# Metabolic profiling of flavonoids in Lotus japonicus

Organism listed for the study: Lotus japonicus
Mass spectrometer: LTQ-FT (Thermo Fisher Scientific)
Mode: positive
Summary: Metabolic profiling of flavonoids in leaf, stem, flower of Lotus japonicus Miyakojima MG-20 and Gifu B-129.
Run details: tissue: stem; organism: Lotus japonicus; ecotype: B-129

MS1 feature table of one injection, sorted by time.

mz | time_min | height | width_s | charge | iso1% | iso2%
258.097 | 28.79 | 1.5e5 | 13 | - | - | -
279.025 | 28.81 | 1.1e5 | 3 | - | - | -
1123.630 | 28.84 | 3.1e5 | 6 | - | - | -
779.183 | 28.86 | 2.1e5 | 3 | - | - | -
609.268 | 28.86 | 2.0e5 | 4 | - | - | -
463.123 | 28.92 | 6.1e5 | 22 | 1 | 23 | -
456.207 | 28.94 | 3.4e5 | 8 | 1 | 21 | -
1123.634 | 28.95 | 4.3e5 | 4 | - | - | -
756.731 | 28.98 | 2.0e6 | 4 | - | - | -
1123.600 | 28.98 | 4.7e5 | 2 | - | - | -
380.031 | 28.98 | 1.1e5 | 3 | - | - | -
780.204 | 28.99 | 1.2e5 | 27 | - | - | -
1123.639 | 29.01 | 2.8e5 | 3 | - | - | -
1123.642 | 29.06 | 3.8e5 | 3 | - | - | -
779.179 | 29.06 | 2.0e5 | 4 | - | - | -
378.609 | 29.06 | 6.5e5 | 6 | 2 | 28 | -
779.201 | 29.06 | 3.2e5 | 25 | - | - | -
433.113 | 29.06 | 1.9e5 | 11 | - | - | -
595.166 | 29.06 | 1.9e5 | 11 | - | - | -
252.409 | 29.06 | 1.4e5 | 10 | 3 | 38 | -
757.218 | 29.08 | 5.9e6 | 11 | 1 | 37 | 9
758.205 | 29.08 | 2.4e5 | 4 | - | - | -
252.405 | 29.08 | 1.5e5 | 10 | 3 | 35 | -
252.407 | 29.08 | 1.3e5 | 10 | 3 | 40 | -
776.192 | 29.08 | 1.1e5 | 12 | 2 | 64 | -
1123.616 | 29.09 | 2.7e5 | 3 | - | - | -
463.115 | 29.10 | 4.7e5 | 3 | - | - | -
1123.630 | 29.10 | 3.1e5 | 3 | - | - | -
378.034 | 29.10 | 1.5e5 | 8 | - | - | -
756.764 | 29.15 | 2.5e6 | 3 | - | - | -
1123.645 | 29.15 | 3.4e5 | 3 | - | - | -
1123.644 | 29.24 | 3.9e5 | 3 | - | - | -
609.270 | 29.26 | 1.6e5 | 3 | - | - | -
1123.612 | 29.31 | 3.1e5 | 6 | - | - | -
886.260 | 29.31 | 2.3e5 | 9 | 1 | 40 | 12
908.243 | 29.33 | 1.8e5 | 9 | 1 | 42 | -
1123.638 | 29.59 | 4.4e5 | 5 | - | - | -
908.243 | 29.62 | 3.9e5 | 10 | 1 | 45 | -
908.213 | 29.63 | 3.4e5 | 3 | - | - | -
886.261 | 29.64 | 8.9e5 | 8 | 1 | 44 | 13
